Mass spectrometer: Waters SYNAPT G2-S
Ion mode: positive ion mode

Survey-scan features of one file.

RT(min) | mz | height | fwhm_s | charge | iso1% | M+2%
0.30 | 234.9408 | 3.6e2 | 16 | - | - | -
0.43 | 241.8982 | 2.6e2 | 20 | - | - | -
0.43 | 247.8824 | 2.0e2 | 23 | - | - | -
0.43 | 453.7809 | 1.4e2 | 20 | - | - | -
0.51 | 235.1700 | 1.9e2 | 20 | - | - | -
0.51 | 375.8157 | 1.7e2 | 15 | - | - | -
0.57 | 112.1121 | 1.9e3 | 15 | - | - | -
0.57 | 140.9931 | 2.6e2 | 20 | - | - | -
0.57 | 240.8850 | 2.2e2 | 23 | - | - | -
0.57 | 165.9108 | 2.2e2 | 15 | - | - | -
0.77 | 127.0393 | 1.8e3 | 33 | - | - | -
0.85 | 169.9864 | 2.1e3 | 20 | - | - | -
0.85 | 344.0319 | 9.8e2 | 29 | - | - | -
0.91 | 135.0294 | 1.3e3 | 20 | - | - | -
0.91 | 191.0491 | 1.2e3 | 15 | - | - | -
0.91 | 124.0397 | 8.9e2 | 28 | - | - | -
0.91 | 198.9746 | 7.9e2 | 20 | - | - | -
0.91 | 134.0274 | 7.7e2 | 24 | - | - | -
0.91 | 267.1338 | 6.9e2 | 28 | - | - | -
0.91 | 371.0347 | 5.2e2 | 28 | - | - | -
0.99 | 200.0448 | 2.1e3 | 15 | - | - | -
0.99 | 131.9303 | 1.6e3 | 15 | - | - | -
0.99 | 191.0397 | 1.5e3 | 32 | - | - | -
0.99 | 169.0361 | 1.4e3 | 15 | - | - | -
0.99 | 216.9830 | 1.1e3 | 20 | - | - | -
0.99 | 245.0595 | 1.0e3 | 25 | - | - | -
0.99 | 158.9969 | 9.4e2 | 20 | - | - | -
0.99 | 226.9408 | 9.3e2 | 25 | - | - | -
0.99 | 199.9767 | 6.7e2 | 32 | - | - | -
0.99 | 128.0238 | 3.9e2 | 42 | - | - | -
1.05 | 191.9736 | 2.2e3 | 17 | - | - | -
1.05 | 174.9924 | 2.2e3 | 20 | - | - | -
1.05 | 275.5667 | 1.8e3 | 25 | 2 | 35 | -
1.05 | 201.0073 | 1.7e3 | 15 | - | - | -
1.05 | 154.0245 | 1.7e3 | 29 | - | - | -
1.05 | 173.9614 | 1.5e3 | 28 | - | - | -
1.05 | 157.9664 | 1.5e3 | 44 | - | - | -
1.05 | 396.0339 | 1.4e3 | 24 | - | - | -
1.05 | 143.9506 | 1.4e3 | 20 | - | - | -
1.05 | 126.9480 | 1.3e3 | 32 | - | - | -
1.05 | 155.9734 | 1.1e3 | 24 | - | - | -
1.05 | 269.5665 | 1.1e3 | 25 | - | - | -
1.05 | 666.0674 | 1.1e3 | 20 | - | - | -
1.05 | 203.9721 | 1.0e3 | 40 | - | - | -
1.05 | 285.9545 | 1.0e3 | 20 | - | - | -
1.05 | 189.0079 | 9.8e2 | 12 | - | - | -
1.05 | 119.0177 | 9.4e2 | 12 | - | - | -
1.05 | 139.9565 | 9.1e2 | 24 | - | - | -
1.05 | 167.9747 | 8.5e2 | 97 | - | - | -
1.05 | 242.5619 | 8.2e2 | 20 | - | - | -
1.05 | 538.1253 | 8.1e2 | 28 | - | - | -
1.05 | 187.9772 | 7.0e2 | 15 | - | - | -
1.05 | 153.9120 | 6.8e2 | 24 | - | - | -
1.05 | 175.0235 | 6.8e2 | 20 | - | - | -
1.05 | 177.0325 | 6.4e2 | 24 | - | - | -
1.05 | 169.9661 | 6.4e2 | 44 | - | - | -
1.05 | 114.9473 | 6.2e2 | 35 | - | - | -
1.05 | 163.9692 | 6.2e2 | 32 | - | - | -
1.05 | 300.0063 | 5.9e2 | 20 | - | - | -
1.05 | 235.9984 | 5.7e2 | 24 | - | - | -
1.05 | 182.0334 | 5.5e2 | 42 | - | - | -
1.05 | 144.9579 | 4.7e2 | 28 | - | - | -
1.05 | 140.9875 | 4.7e2 | 40 | - | - | -
1.05 | 211.9759 | 4.2e2 | 15 | - | - | -
1.11 | 290.1345 | 2.5e3 | 20 | - | - | -
1.11 | 298.5698 | 1.5e3 | 25 | - | - | -
1.11 | 100.9913 | 1.4e3 | 15 | - | - | -
1.11 | 190.9876 | 1.2e3 | 12 | - | - | -
1.11 | 135.0036 | 1.1e3 | 15 | - | - | -
1.11 | 226.0461 | 8.5e2 | 20 | - | - | -
1.11 | 121.0649 | 5.9e2 | 17 | - | - | -
1.11 | 265.0251 | 5.6e2 | 28 | - | - | -
1.11 | 159.9834 | 4.6e2 | 15 | - | - | -
1.11 | 171.9818 | 4.1e2 | 24 | - | - | -
1.11 | 127.9796 | 3.6e2 | 24 | - | - | -
1.19 | 315.9987 | 2.3e3 | 17 | - | - | -
1.19 | 289.0405 | 1.4e3 | 25 | - | - | -
1.19 | 240.1090 | 1.4e3 | 17 | - | - | -
1.19 | 298.9949 | 1.1e3 | 17 | - | - | -
1.19 | 105.0452 | 7.8e2 | 28 | - | - | -
1.19 | 135.0162 | 6.3e2 | 17 | - | - | -
1.19 | 409.0817 | 5.7e2 | 28 | - | - | -
1.19 | 412.0177 | 5.4e2 | 21 | - | - | -
1.19 | 123.2794 | 5.2e2 | 17 | - | - | -
1.19 | 133.0494 | 4.7e2 | 25 | - | - | -
1.19 | 145.9659 | 3.9e2 | 24 | - | - | -
1.24 | 211.9427 | 6.6e2 | 45 | - | - | -
1.32 | 291.1053 | 2.2e3 | 13 | - | - | -
1.32 | 195.0037 | 2.0e3 | 40 | - | - | -
1.32 | 184.9789 | 1.1e3 | 17 | - | - | -
1.32 | 138.9713 | 9.3e2 | 25 | - | - | -
1.32 | 127.9560 | 7.5e2 | 44 | - | - | -
1.38 | 149.0233 | 7.2e2 | 57 | - | - | -
1.38 | 186.9687 | 6.9e2 | 20 | - | - | -
1.38 | 175.9768 | 6.5e2 | 35 | - | - | -
1.38 | 560.0740 | 4.5e2 | 24 | - | - | -
1.38 | 113.9765 | 2.9e2 | 28 | - | - | -
1.46 | 197.9608 | 1.2e3 | 60 | - | - | -
1.46 | 455.0892 | 1.0e3 | 15 | - | - | -
1.46 | 217.9872 | 7.9e2 | 35 | - | - | -
